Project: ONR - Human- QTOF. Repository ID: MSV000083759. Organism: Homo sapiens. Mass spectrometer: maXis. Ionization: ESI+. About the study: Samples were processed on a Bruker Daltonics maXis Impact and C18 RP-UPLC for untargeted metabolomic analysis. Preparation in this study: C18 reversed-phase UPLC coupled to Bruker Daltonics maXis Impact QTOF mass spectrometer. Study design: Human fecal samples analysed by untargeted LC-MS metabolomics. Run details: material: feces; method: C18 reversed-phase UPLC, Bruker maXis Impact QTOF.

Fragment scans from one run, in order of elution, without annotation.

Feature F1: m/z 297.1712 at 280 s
(285.161, 100) (166.086, 64) (126.091, 56) (83.085, 44) (211.123, 35) (272.153, 30) (225.139, 30) (213.138, 27) (152.070, 27) (178.086, 23) (180.103, 22) (212.130, 22) (286.165, 21) (124.076, 21)

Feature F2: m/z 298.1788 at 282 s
(133.064, 100) (285.161, 88) (107.049, 68) (83.085, 61) (166.086, 61) (126.092, 60) (152.071, 33) (213.137, 33) (180.102, 32) (212.131, 28) (225.139, 28) (105.068, 27) (271.143, 26) (178.087, 24)

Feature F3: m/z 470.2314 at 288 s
(345.145, 100) (346.151, 21) (467.262, 20) (468.266, 11) (225.074, 7) (468.310, 6) (180.102, 5) (267.118, 5) (347.151, 5) (409.219, 4) (301.114, 4) (317.150, 4) (351.178, 3) (168.100, 3)

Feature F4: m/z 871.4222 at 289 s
(871.421, 100) (869.407, 40) (748.342, 33) (684.381, 32) (305.072, 22) (593.336, 16) (749.347, 15) (685.383, 15) (682.364, 10) (700.376, 9) (746.331, 9) (579.241, 8) (468.254, 8) (275.178, 6)

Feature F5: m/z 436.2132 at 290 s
(126.091, 100) (279.092, 69) (433.220, 59) (305.070, 59) (83.085, 56) (150.091, 55) (344.174, 52) (434.211, 51) (269.126, 49) (433.257, 44) (267.114, 42) (168.101, 39) (124.084, 31) (343.165, 28)

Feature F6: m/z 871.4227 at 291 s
(593.336, 100) (468.253, 58) (871.424, 46) (594.340, 35) (469.255, 21) (869.408, 18) (748.340, 15) (344.175, 14) (305.071, 14) (684.383, 12) (595.342, 11) (749.347, 9) (685.384, 9) (470.263, 6)

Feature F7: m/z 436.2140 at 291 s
(279.091, 100) (344.172, 80) (433.223, 78) (434.218, 62) (204.042, 46) (433.257, 44) (209.079, 37) (343.168, 37) (126.090, 35) (345.178, 32) (285.158, 28) (156.011, 28) (186.034, 26) (124.084, 25)

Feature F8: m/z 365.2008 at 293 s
(166.086, 100) (148.076, 76) (231.149, 37) (194.082, 31) (138.091, 17) (136.075, 15) (363.217, 14) (273.161, 14) (363.179, 14) (259.144, 13) (176.070, 13) (167.088, 11) (95.085, 10) (152.070, 10)

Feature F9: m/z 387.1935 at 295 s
(387.191, 100) (341.148, 29) (157.087, 20) (213.166, 19) (161.095, 15) (173.132, 15) (123.080, 15) (214.169, 15) (173.096, 15) (286.197, 14) (125.096, 14) (171.117, 13) (165.088, 13) (83.086, 13)

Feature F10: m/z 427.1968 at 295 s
(427.196, 100) (425.219, 43) (209.078, 30) (225.111, 12) (217.145, 8) (265.102, 8) (424.240, 6) (351.216, 6) (210.083, 5) (166.086, 5) (107.086, 5) (125.061, 4) (245.141, 4) (211.090, 4)

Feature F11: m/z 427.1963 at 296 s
(427.196, 100) (425.219, 35) (225.109, 14) (209.080, 13) (424.243, 7) (217.144, 5) (125.095, 4) (265.105, 4) (107.085, 4) (153.090, 3) (165.091, 3) (267.119, 3) (335.220, 3) (351.215, 3)

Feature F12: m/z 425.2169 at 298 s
(425.217, 100) (423.237, 25) (423.200, 24) (209.078, 7) (123.041, 6) (351.221, 4) (422.225, 3) (151.070, 3) (422.261, 3) (205.082, 2) (124.077, 2) (149.095, 2) (239.136, 2) (245.070, 2)

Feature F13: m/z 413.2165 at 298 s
(413.217, 100) (411.236, 13) (411.199, 12) (410.259, 7) (345.182, 5) (145.101, 5) (95.086, 5) (109.064, 5) (301.158, 5) (245.138, 4) (152.067, 4) (153.091, 4) (159.115, 4) (205.121, 4)

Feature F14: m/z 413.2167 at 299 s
(413.216, 100) (411.203, 14) (123.040, 3) (147.116, 2) (125.095, 2) (131.083, 2) (153.090, 2) (107.085, 2) (245.071, 2) (207.101, 2) (179.103, 2) (165.094, 2) (133.098, 2) (211.094, 2)

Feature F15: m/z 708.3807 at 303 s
(708.380, 100) (458.211, 36) (459.216, 26) (706.364, 25) (584.303, 19) (585.306, 14) (511.273, 13) (524.280, 11) (583.297, 8) (525.287, 7) (386.190, 6) (398.189, 6) (460.219, 6) (512.280, 4)

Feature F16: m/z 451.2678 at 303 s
(451.268, 100) (449.253, 48) (335.184, 23) (406.309, 11) (433.260, 10) (393.227, 9) (144.044, 8) (180.102, 7) (251.126, 6) (336.188, 5) (448.249, 5) (133.100, 5) (333.167, 5) (305.180, 5)

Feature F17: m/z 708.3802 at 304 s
(708.380, 100) (458.210, 70) (459.216, 45) (585.310, 36) (706.364, 35) (584.303, 22) (511.274, 17) (460.223, 16) (524.283, 14) (586.313, 10) (583.294, 10) (386.188, 9) (525.286, 8) (398.189, 7)

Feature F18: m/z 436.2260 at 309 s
(144.044, 100) (145.047, 10) (319.153, 4) (433.257, 3) (168.102, 3) (150.092, 3) (309.126, 2) (433.225, 2) (116.049, 2) (275.177, 2) (166.086, 2) (291.114, 2) (434.262, 1) (251.124, 1)

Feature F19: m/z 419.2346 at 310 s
(227.128, 100) (213.113, 95) (125.095, 54) (171.101, 46) (245.138, 44) (157.085, 44) (231.123, 38) (401.219, 32) (111.080, 25) (189.112, 23) (83.085, 21) (383.207, 21) (416.200, 20) (97.101, 17)

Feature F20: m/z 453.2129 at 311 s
(453.212, 100) (451.268, 32) (309.167, 5) (209.080, 5) (433.258, 5) (251.127, 4) (160.039, 3) (355.262, 3) (450.256, 3) (147.116, 3) (201.165, 2) (335.183, 2) (159.118, 2) (337.062, 2)

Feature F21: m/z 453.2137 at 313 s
(453.212, 100) (451.269, 79) (309.168, 10) (433.259, 10) (160.039, 10) (450.256, 9) (251.127, 9) (235.095, 7) (209.077, 6) (335.187, 6) (201.164, 6) (126.090, 5) (147.118, 5) (291.159, 4)

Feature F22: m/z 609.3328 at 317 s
(166.086, 100) (168.102, 70) (293.187, 59) (148.076, 32) (275.176, 31) (291.171, 28) (150.090, 26) (273.161, 14) (167.089, 11) (294.190, 11) (169.106, 8) (276.180, 6) (609.331, 6) (292.173, 5)

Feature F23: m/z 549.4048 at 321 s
(549.404, 100) (547.327, 17) (547.293, 11) (175.118, 6) (531.395, 5) (335.186, 5) (493.275, 3) (546.318, 3) (532.392, 2) (421.233, 2) (291.157, 2) (531.299, 2) (158.091, 2) (335.146, 2)

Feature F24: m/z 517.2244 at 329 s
(142.939, 100) (517.229, 33) (515.268, 25) (172.943, 9) (136.921, 8) (397.270, 7) (227.129, 7) (154.932, 6) (245.139, 5) (419.250, 5) (144.936, 5) (95.086, 5) (125.097, 5) (135.114, 5)

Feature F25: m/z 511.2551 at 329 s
(511.256, 100) (509.276, 45) (509.311, 41) (267.121, 26) (508.295, 20) (413.240, 18) (323.149, 15) (395.231, 12) (431.249, 10) (449.261, 9) (164.918, 9) (493.194, 8) (181.122, 7) (151.077, 7)

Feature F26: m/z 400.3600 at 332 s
(400.359, 100) (398.345, 85) (98.095, 2) (133.100, 1) (125.096, 1) (271.114, 1) (109.102, 1) (121.100, 1) (398.272, 1)

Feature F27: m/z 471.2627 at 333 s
(469.279, 100) (471.269, 58) (227.127, 56) (125.095, 48) (181.121, 41) (133.100, 40) (163.112, 36) (107.085, 32) (209.117, 27) (166.089, 26) (140.069, 25) (191.108, 25) (161.129, 24) (165.088, 22)

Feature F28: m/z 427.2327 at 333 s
(427.233, 100) (425.251, 13) (125.095, 11) (227.126, 8) (209.116, 7) (153.091, 6) (135.079, 6) (119.086, 6) (249.148, 6) (107.083, 5) (165.090, 4) (99.043, 4) (123.080, 4) (424.241, 4)

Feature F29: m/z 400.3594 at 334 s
(400.360, 100) (398.346, 35) (123.080, 3) (135.079, 2) (107.085, 2) (135.115, 2) (119.087, 2) (123.045, 2) (126.090, 2) (121.100, 2) (125.098, 2) (105.069, 1) (147.118, 1) (133.064, 1)

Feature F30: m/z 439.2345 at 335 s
(439.233, 100) (437.251, 47) (436.279, 32) (130.087, 18) (84.082, 18) (147.114, 17) (277.219, 12) (436.224, 11) (133.103, 10) (97.101, 9) (163.110, 8) (251.121, 8) (107.085, 8) (119.085, 7)

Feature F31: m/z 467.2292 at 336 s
(467.228, 100) (465.282, 87) (465.251, 87) (465.335, 75) (225.110, 49) (188.145, 42) (267.122, 40) (281.136, 39) (211.092, 31) (464.270, 26) (245.134, 24) (163.112, 18) (165.091, 17) (185.115, 16)

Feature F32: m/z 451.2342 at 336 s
(449.180, 100) (449.255, 99) (451.233, 74) (333.098, 20) (341.253, 20) (351.214, 18) (323.239, 15) (193.120, 14) (433.262, 13) (109.102, 12) (309.261, 12) (209.079, 12) (107.086, 10) (161.131, 10)

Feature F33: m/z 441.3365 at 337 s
(439.233, 100) (84.081, 57) (441.334, 41) (130.086, 38) (147.114, 33) (423.324, 24) (121.101, 18) (95.085, 18) (109.103, 18) (385.309, 18) (149.133, 18) (135.115, 17) (227.128, 17) (107.084, 16)

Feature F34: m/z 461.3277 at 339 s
(461.327, 100) (459.241, 7) (249.110, 5) (245.126, 2) (287.140, 2) (459.312, 2) (305.135, 2) (165.090, 2) (163.074, 1) (239.106, 1) (289.142, 1) (221.139, 1) (135.117, 1) (199.147, 1)

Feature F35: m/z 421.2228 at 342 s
(419.243, 100) (421.225, 38) (233.115, 28) (211.094, 19) (147.119, 7) (81.068, 5) (135.117, 5) (234.119, 5) (115.086, 4) (229.196, 4) (109.101, 4) (131.117, 4) (257.187, 4) (119.082, 4)

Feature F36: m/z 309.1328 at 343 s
(309.131, 100) (95.086, 8) (93.070, 8) (290.210, 7) (119.086, 7) (105.069, 7) (307.184, 7) (91.053, 7) (133.101, 6) (219.091, 6) (79.055, 6) (147.114, 6) (191.109, 5) (291.212, 5)

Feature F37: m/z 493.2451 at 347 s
(493.247, 100) (249.110, 46) (305.139, 22) (491.298, 15) (491.265, 15) (250.114, 9) (306.141, 5) (135.117, 4) (245.141, 4) (149.096, 4) (267.119, 3) (490.287, 3) (125.096, 3) (135.080, 3)

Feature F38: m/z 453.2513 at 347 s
(453.250, 100) (451.269, 47) (209.116, 29) (381.319, 13) (267.121, 13) (145.101, 12) (227.128, 12) (450.257, 11) (265.141, 11) (125.095, 9) (211.091, 8) (433.257, 8) (382.321, 7) (127.111, 6)

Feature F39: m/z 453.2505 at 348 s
(451.270, 100) (453.248, 81) (381.318, 39) (209.113, 22) (450.251, 18) (109.102, 17) (399.328, 15) (105.070, 14) (159.116, 14) (147.114, 14) (213.164, 13) (149.097, 13) (197.131, 11) (255.209, 10)

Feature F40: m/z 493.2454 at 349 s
(491.301, 100) (491.267, 71) (493.248, 69) (249.110, 32) (490.332, 26) (305.134, 17) (490.291, 15) (333.170, 13) (335.181, 11) (149.100, 10) (125.098, 10) (490.257, 10) (351.189, 10) (81.070, 9)

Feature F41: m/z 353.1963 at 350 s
(353.197, 100) (351.220, 17) (95.083, 11) (351.179, 10) (135.079, 10) (107.086, 8) (121.101, 8) (93.070, 8) (105.070, 7) (119.085, 7) (163.110, 7) (121.066, 6) (159.117, 6) (165.088, 5)

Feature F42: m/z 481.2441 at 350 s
(481.245, 100) (479.268, 21) (193.121, 5) (125.095, 5) (147.116, 5) (93.072, 4) (135.115, 4) (173.131, 4) (121.101, 4) (161.135, 3) (183.115, 3) (107.085, 3) (237.116, 3) (141.089, 3)

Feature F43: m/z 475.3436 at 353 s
(475.343, 100) (473.326, 13) (473.257, 11) (449.263, 4) (431.251, 4) (123.042, 4) (163.074, 3) (123.116, 2) (149.096, 2) (151.111, 2) (135.116, 2) (317.178, 2) (109.102, 2) (139.111, 2)

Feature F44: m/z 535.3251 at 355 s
(535.326, 100) (533.311, 85) (251.127, 12) (309.165, 11) (393.228, 10) (245.139, 10) (193.122, 8) (459.352, 7) (532.370, 7) (249.150, 7) (532.292, 7) (319.152, 7) (235.095, 7) (279.159, 6)

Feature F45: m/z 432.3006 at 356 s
(136.062, 100) (432.297, 23) (413.268, 12) (137.062, 9) (139.052, 6) (430.273, 6) (95.085, 5) (121.101, 5) (414.273, 4) (135.117, 3) (159.117, 3) (145.101, 3) (351.184, 3) (105.071, 3)

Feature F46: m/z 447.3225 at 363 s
(447.324, 100) (125.095, 10) (445.259, 8) (413.313, 8) (445.228, 7) (109.101, 5) (153.100, 5) (319.165, 4) (227.127, 4) (83.084, 4) (307.156, 3) (133.102, 3) (173.130, 3) (333.170, 3)

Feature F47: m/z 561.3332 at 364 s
(227.129, 100) (125.096, 96) (171.102, 80) (157.087, 66) (373.224, 64) (213.112, 63) (559.325, 62) (245.139, 53) (355.213, 52) (189.113, 52) (543.320, 41) (369.230, 36) (401.221, 35) (387.239, 35)

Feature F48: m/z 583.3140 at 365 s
(583.315, 100) (395.207, 14) (581.332, 13) (409.224, 10) (211.094, 7) (423.203, 6) (227.129, 5) (197.078, 3) (125.096, 3) (580.357, 3) (396.212, 3) (373.229, 2) (410.225, 2) (437.220, 2)

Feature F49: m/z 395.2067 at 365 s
(395.207, 100) (227.063, 45) (393.227, 38) (393.261, 36) (245.071, 33) (263.081, 32) (133.100, 17) (357.281, 14) (209.051, 11) (109.102, 11) (163.111, 10) (125.060, 9) (264.089, 9) (209.075, 9)

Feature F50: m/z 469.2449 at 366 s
(469.246, 100) (467.267, 28) (431.248, 9) (413.237, 8) (119.086, 4) (147.116, 4) (125.095, 4) (355.216, 4) (95.086, 4) (302.176, 4) (239.127, 4) (149.099, 3) (171.105, 3) (209.116, 3)

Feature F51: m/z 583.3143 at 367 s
(583.318, 100) (581.336, 57) (580.354, 16) (395.208, 11) (211.095, 9) (125.096, 8) (245.140, 7) (123.041, 7) (227.129, 6) (437.214, 5) (107.085, 5) (423.202, 5) (111.081, 5) (171.101, 4)

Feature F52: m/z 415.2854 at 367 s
(415.286, 100) (357.282, 54) (358.286, 22) (161.133, 17) (109.101, 14) (147.117, 14) (201.164, 12) (175.148, 10) (149.131, 9) (381.316, 8) (173.134, 8) (135.116, 8) (243.211, 8) (95.085, 8)

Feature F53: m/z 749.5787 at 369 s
(357.282, 100) (358.286, 36) (747.425, 9) (175.151, 8) (195.140, 7) (353.199, 6) (201.167, 6) (443.292, 6) (355.211, 5) (261.185, 5) (147.117, 5) (409.257, 5) (746.434, 5) (215.182, 5)

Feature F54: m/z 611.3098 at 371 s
(611.310, 100) (423.203, 24) (437.218, 13) (211.095, 9) (424.206, 6) (197.079, 5) (227.129, 4) (609.332, 3) (438.223, 2) (171.101, 2) (213.113, 2) (125.096, 2) (212.099, 2) (157.085, 2)

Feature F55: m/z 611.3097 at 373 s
(611.314, 100) (609.329, 52) (423.202, 33) (437.218, 13) (225.113, 10) (424.208, 9) (211.096, 9) (608.393, 9) (209.118, 8) (608.352, 8) (107.083, 8) (197.080, 7) (285.244, 7) (195.099, 7)

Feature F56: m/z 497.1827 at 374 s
(497.182, 100) (233.079, 33) (381.097, 33) (495.304, 8) (382.102, 7) (234.081, 5) (277.072, 4) (375.141, 3) (129.052, 3) (494.315, 3) (107.085, 3) (203.143, 3) (81.071, 2) (291.198, 2)

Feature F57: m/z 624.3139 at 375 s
(622.035, 100) (540.011, 11) (624.314, 7) (477.993, 4) (558.021, 4) (435.202, 3) (475.996, 3) (393.973, 2) (455.995, 2) (437.218, 2) (209.080, 2) (621.342, 1) (541.015, 1) (413.981, 1)

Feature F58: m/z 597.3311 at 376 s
(597.331, 100) (595.351, 21) (409.224, 20) (437.218, 11) (211.095, 8) (227.129, 7) (410.225, 5) (125.096, 4) (387.241, 4) (438.222, 3) (171.103, 3) (594.338, 3) (183.100, 2) (189.114, 2)

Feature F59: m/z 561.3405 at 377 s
(561.344, 100) (559.331, 46) (227.128, 21) (125.097, 17) (245.139, 12) (189.114, 12) (157.086, 12) (543.320, 12) (447.271, 11) (231.125, 11) (171.102, 10) (525.312, 10) (213.116, 9) (355.216, 8)

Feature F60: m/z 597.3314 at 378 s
(597.333, 100) (595.350, 33) (409.224, 20) (437.219, 11) (211.094, 9) (227.129, 7) (410.229, 6) (594.338, 4) (125.096, 4) (345.184, 2) (183.098, 2) (267.123, 2) (245.141, 2) (155.012, 2)

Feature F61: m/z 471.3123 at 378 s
(471.313, 100) (469.294, 43) (201.161, 12) (165.091, 11) (135.117, 11) (469.221, 11) (149.099, 11) (285.243, 11) (275.134, 9) (317.140, 8) (161.134, 8) (457.266, 8) (173.134, 8) (111.081, 7)

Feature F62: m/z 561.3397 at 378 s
(561.347, 100) (559.334, 38) (227.130, 26) (125.096, 19) (171.103, 16) (157.085, 12) (213.114, 11) (543.327, 11) (355.211, 9) (505.317, 9) (317.174, 8) (97.102, 7) (111.081, 7) (447.268, 7)

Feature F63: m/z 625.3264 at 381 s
(625.326, 100) (622.035, 32) (437.219, 32) (211.095, 11) (623.037, 9) (438.222, 8) (227.130, 5) (540.010, 4) (171.102, 2) (415.236, 2) (477.994, 2) (558.022, 1) (125.096, 1) (439.223, 1)

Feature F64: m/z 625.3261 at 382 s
(625.326, 100) (622.036, 37) (437.219, 31) (211.096, 15) (623.038, 11) (438.223, 9) (227.129, 6) (540.013, 6) (171.102, 2) (125.095, 2) (415.238, 2) (189.113, 2) (477.993, 2) (558.024, 2)

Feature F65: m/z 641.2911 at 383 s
(641.289, 100) (453.183, 86) (227.130, 68) (639.345, 39) (471.195, 38) (335.223, 30) (245.072, 22) (454.189, 21) (263.083, 19) (638.389, 13) (227.060, 12) (337.237, 11) (397.158, 10) (301.094, 10)

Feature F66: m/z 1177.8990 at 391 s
(357.283, 100) (358.286, 27) (375.293, 19) (785.602, 16) (786.605, 9) (339.272, 6) (376.297, 5) (359.289, 3) (767.591, 3) (787.609, 2) (393.303, 2) (768.594, 2) (340.275, 2)

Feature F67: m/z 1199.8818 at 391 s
(415.287, 100) (416.290, 26) (807.584, 18) (433.298, 13) (808.588, 10) (417.293, 4) (434.300, 3) (809.591, 3)

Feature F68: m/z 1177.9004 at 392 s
(357.283, 100) (358.286, 26) (375.294, 18) (785.602, 14) (786.605, 8) (339.272, 6) (376.297, 5) (359.289, 3) (767.592, 3) (787.611, 2) (393.304, 2) (768.595, 2) (340.275, 1)

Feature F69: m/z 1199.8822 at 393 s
(415.287, 100) (416.290, 26) (807.584, 17) (433.298, 13) (808.588, 9) (417.294, 4) (434.301, 3) (809.591, 2) (608.427, 1)

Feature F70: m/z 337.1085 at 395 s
(337.108, 100) (105.034, 21) (149.060, 13) (179.002, 8) (197.014, 8) (160.991, 8) (215.024, 4) (106.037, 4) (150.063, 3) (161.995, 2) (77.039, 2) (180.007, 1) (198.017, 1) (216.025, 1)

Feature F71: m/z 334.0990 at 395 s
(149.060, 100) (105.034, 72) (160.992, 26) (179.003, 25) (197.013, 24) (215.024, 16) (150.064, 11) (106.037, 6) (267.055, 4) (77.039, 3) (249.045, 3) (285.066, 3) (180.005, 2) (161.995, 2)

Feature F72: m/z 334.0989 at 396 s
(149.060, 100) (105.033, 72) (160.991, 24) (179.002, 24) (197.013, 21) (215.024, 17) (150.063, 9) (106.037, 6) (267.056, 4) (77.039, 3) (285.067, 3) (249.044, 3) (198.016, 2) (161.994, 2)

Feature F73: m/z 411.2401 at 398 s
(411.241, 100) (397.315, 80) (395.297, 45) (211.095, 35) (159.117, 34) (105.070, 25) (201.149, 25) (227.183, 25) (213.165, 24) (145.102, 22) (173.133, 22) (161.133, 21) (199.147, 19) (147.117, 17)

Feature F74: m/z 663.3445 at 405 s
(663.343, 100) (337.108, 60) (475.235, 17) (249.112, 16) (661.403, 13) (337.242, 10) (227.129, 9) (437.225, 8) (338.109, 6) (660.380, 6) (476.237, 5) (339.256, 4) (353.105, 4) (347.223, 4)

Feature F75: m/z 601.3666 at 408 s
(227.129, 100) (125.097, 41) (171.105, 41) (397.227, 37) (601.375, 28) (413.260, 28) (213.115, 27) (599.367, 26) (583.353, 25) (599.321, 24) (415.238, 23) (189.111, 20) (598.347, 19) (245.142, 16)

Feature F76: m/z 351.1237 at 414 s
(351.122, 100) (165.091, 24) (207.103, 15) (311.196, 9) (312.196, 8) (227.061, 7) (159.120, 7) (105.069, 6) (245.076, 6) (184.076, 5)

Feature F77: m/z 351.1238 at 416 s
(351.125, 100) (165.092, 19) (349.202, 10) (349.239, 10) (333.245, 10) (329.200, 7) (319.278, 6) (107.086, 6) (102.094, 6) (134.106, 6) (197.090, 6) (95.085, 6) (349.330, 5) (161.054, 5)

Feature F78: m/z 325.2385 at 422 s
(223.076, 100) (167.086, 65) (195.081, 60) (251.074, 25) (137.000, 21) (196.086, 20) (325.237, 18) (205.077, 17) (179.085, 16) (233.061, 14) (224.078, 12) (145.029, 11) (178.077, 11) (245.074, 11)

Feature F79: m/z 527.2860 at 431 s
(525.311, 100) (142.938, 54) (524.300, 19) (524.333, 17) (107.086, 13) (337.206, 12) (213.118, 10) (189.114, 9) (121.100, 9) (125.096, 8) (135.118, 8) (457.281, 8) (111.078, 8) (81.069, 7)

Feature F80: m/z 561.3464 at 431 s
(561.346, 100) (559.332, 56) (447.273, 23) (345.206, 20) (505.318, 11) (403.249, 9) (445.262, 9) (125.098, 9) (419.240, 8) (166.096, 8) (448.280, 7) (558.319, 7) (275.129, 6) (503.305, 6)

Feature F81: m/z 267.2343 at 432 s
(267.234, 100) (211.171, 30) (237.187, 20) (121.101, 8) (135.119, 7) (109.101, 7) (212.173, 6) (93.070, 6) (141.092, 5) (109.064, 5) (107.086, 5) (95.086, 4) (97.028, 4) (238.190, 4)

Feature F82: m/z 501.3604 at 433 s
(501.361, 100) (499.378, 24) (313.219, 18) (499.339, 10) (227.131, 9) (314.220, 9) (245.137, 8) (499.314, 8) (125.095, 7) (136.922, 6) (171.103, 6) (95.085, 5) (498.325, 4) (102.068, 4)

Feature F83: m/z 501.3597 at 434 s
(501.362, 100) (499.384, 27) (499.316, 11) (469.373, 7) (125.095, 5) (498.368, 5) (498.314, 4) (227.129, 4) (109.102, 4) (133.101, 4) (233.152, 3) (95.087, 3) (245.141, 3) (136.923, 3)

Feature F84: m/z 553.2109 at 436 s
(553.211, 100) (149.060, 47) (333.098, 23) (551.330, 6) (334.099, 5) (105.032, 5) (150.064, 5) (550.352, 4) (106.051, 2) (233.077, 2) (365.141, 2) (388.311, 2) (193.084, 2) (551.651, 2)

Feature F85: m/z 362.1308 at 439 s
(105.034, 100) (163.076, 67) (243.101, 14) (160.991, 12) (197.016, 10) (164.080, 9) (179.002, 9) (106.038, 7) (215.023, 6) (121.101, 3) (149.134, 2) (109.102, 2) (135.117, 2) (107.084, 2)

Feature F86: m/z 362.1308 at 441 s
(105.033, 100) (163.076, 71) (243.100, 25) (135.117, 13) (164.079, 10) (197.013, 9) (149.133, 9) (160.992, 9) (121.101, 9) (107.086, 8) (95.086, 8) (179.003, 8) (109.101, 7) (106.037, 6)

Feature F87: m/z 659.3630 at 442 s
(365.139, 100) (366.143, 21) (317.213, 5) (639.380, 3) (367.145, 3) (639.720, 2) (243.100, 2) (319.228, 1) (640.051, 1) (640.387, 1)

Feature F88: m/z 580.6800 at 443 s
(580.677, 100) (578.671, 6) (579.005, 6) (133.085, 4) (451.235, 3) (89.059, 3) (578.365, 2) (365.138, 2) (407.209, 2) (177.113, 2) (247.208, 2) (102.067, 2) (121.064, 2) (495.261, 2)

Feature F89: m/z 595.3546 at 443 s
(595.353, 100) (593.347, 6) (593.680, 4) (301.156, 3) (365.137, 2) (451.233, 2) (407.210, 2) (133.085, 2) (247.207, 1) (177.113, 1) (166.090, 1) (180.101, 1) (89.058, 1) (80.054, 1)

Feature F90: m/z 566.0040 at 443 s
(566.002, 100) (563.996, 8) (564.334, 6) (563.362, 4) (133.086, 3) (177.115, 2) (407.207, 2) (89.060, 2) (451.232, 2) (121.065, 2) (495.262, 2) (144.077, 2) (247.207, 2) (365.140, 2)

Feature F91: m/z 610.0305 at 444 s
(610.029, 100) (608.023, 5) (365.142, 5) (608.359, 4) (566.336, 4) (317.210, 4) (566.000, 3) (607.391, 3) (566.667, 3) (606.437, 2) (133.087, 2) (451.233, 2) (166.091, 2) (177.111, 2)
